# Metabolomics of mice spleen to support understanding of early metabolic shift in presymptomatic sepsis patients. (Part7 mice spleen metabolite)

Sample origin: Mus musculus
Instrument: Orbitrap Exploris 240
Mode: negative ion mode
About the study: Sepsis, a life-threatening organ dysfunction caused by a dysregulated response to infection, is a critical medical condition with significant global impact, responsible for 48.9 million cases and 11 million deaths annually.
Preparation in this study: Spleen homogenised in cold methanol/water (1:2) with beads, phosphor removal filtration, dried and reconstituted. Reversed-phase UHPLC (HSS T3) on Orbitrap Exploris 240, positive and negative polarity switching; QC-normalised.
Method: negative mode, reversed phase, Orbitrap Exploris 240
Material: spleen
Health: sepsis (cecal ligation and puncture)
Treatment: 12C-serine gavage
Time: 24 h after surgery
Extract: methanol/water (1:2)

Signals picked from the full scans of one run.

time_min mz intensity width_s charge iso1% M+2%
2.08 334.880 6.8e4 6 - - -
2.08 389.168 5.9e4 4 - - -
2.08 316.984 5.2e4 2 - - -
2.08 261.910 5.2e4 5 - - -
2.08 264.912 4.9e4 5 - - -
2.09 178.920 2.6e5 3 - - -
2.09 346.880 1.8e5 4 1 15 -
2.09 186.046 1.6e5 3 - - -
2.09 227.937 1.4e5 4 - - -
2.09 268.978 1.3e5 4 - - -
2.09 229.952 1.2e5 4 - - -
2.09 187.978 1.2e5 3 - - -
2.09 188.949 1.2e5 4 - - -
2.09 233.947 1.2e5 6 - - -
2.09 232.976 1.1e5 3 - - -
2.09 262.910 1.0e5 6 - - -
2.09 229.972 8.2e4 4 - - -
2.09 180.917 8.0e4 4 - - -
2.09 377.898 7.3e4 4 - - -
2.09 392.885 6.8e4 4 1 20 -
2.09 144.959 6.7e4 4 - - -
2.09 256.911 6.6e4 5 - - -
2.09 259.910 6.2e4 6 - - -
2.09 420.916 6.0e4 4 - - -
2.09 203.014 5.7e4 4 - - -
2.09 185.963 5.6e4 4 - - -
2.09 115.021 5.6e4 4 - - -
2.09 332.900 5.5e4 4 - - -
2.09 214.897 5.2e4 3 - - -
2.11 179.928 7.3e4 6 - - -
2.11 374.042 5.8e4 3 - - -
2.12 213.889 3.2e5 6 - - -
2.12 215.886 2.2e5 6 - - -
2.12 173.963 1.4e5 4 - - -
2.12 169.899 8.6e4 6 - - -
2.12 331.024 8.4e4 4 - - -
2.12 330.016 7.2e4 4 - - -
2.12 319.987 6.4e4 4 - - -
2.12 355.963 6.0e4 4 - - -
2.12 225.915 5.5e4 6 - - -
2.13 262.087 1.6e5 4 - - -
2.13 201.958 1.5e5 4 - - -
2.13 172.947 6.6e4 6 - - -
2.13 99.926 6.2e4 6 - - -
2.14 379.877 6.1e4 8 - - -
2.14 369.848 5.2e4 5 - - -
2.15 261.073 1.1e5 4 - - -
2.16 228.099 1.4e5 4 - - -
2.16 389.053 1.1e5 4 - - -
2.16 379.024 9.5e4 3 - - -
2.16 257.819 8.6e4 12 - - -
2.16 368.995 7.5e4 3 - - -
2.16 344.055 6.8e4 3 - - -
2.16 370.992 6.1e4 3 - - -
2.16 265.851 5.2e4 11 - - -
2.18 187.109 9.8e4 4 1 10 -
2.18 187.861 6.4e4 6 - - -
2.18 344.866 5.4e4 43 - - -
2.19 219.845 1.8e5 12 - - -
2.19 128.878 7.2e4 8 - - -
2.19 183.848 5.5e4 7 - - -
2.20 362.042 4.6e5 4 1 13 -
2.20 173.093 2.9e5 4 - - -
2.20 221.842 1.4e5 11 - - -
2.20 317.044 1.2e5 4 1 14 72
2.20 306.008 8.8e4 4 - - -
2.20 307.016 5.3e4 3 - - -
2.21 316.036 1.1e5 3 - - -
2.21 345.978 7.5e4 4 - - -
2.21 488.158 5.3e4 3 - - -
2.21 420.000 5.3e4 3 - - -
2.21 339.989 5.2e4 3 - - -
2.21 364.990 5.1e4 4 - - -
2.26 405.975 5.7e4 4 - - -
2.27 116.928 2.3e5 8 - - -
2.27 275.919 5.8e4 11 - - -
2.28 187.874 1.3e5 11 - - -
2.28 219.863 1.1e5 11 - - -
2.28 238.875 8.4e4 11 - - -
2.29 100.934 3.0e5 5 - - -
2.29 163.847 1.3e5 11 - - -
2.29 209.834 1.2e5 11 - - -
2.29 189.871 1.1e5 11 - - -
2.29 143.884 6.6e4 11 - - -
2.29 293.885 6.5e4 8 - - -
2.29 265.890 6.4e4 7 - - -
2.29 213.873 6.3e4 9 - - -
2.29 252.916 6.0e4 11 - - -
2.29 169.907 5.9e4 12 - - -
2.29 303.913 5.7e4 11 - - -
2.31 191.020 3.2e5 6 1 9 -
2.31 289.937 5.8e4 7 - - -
2.32 348.859 2.3e5 28 - - -
2.32 111.009 5.4e4 6 - - -
2.32 392.982 5.4e4 3 - - -
2.33 293.975 3.5e5 3 1 8 9
2.33 282.937 3.3e5 3 - - -
2.33 385.983 3.3e5 3 - - -
2.33 510.005 3.2e5 3 - - -
2.33 352.022 2.7e5 3 - - -
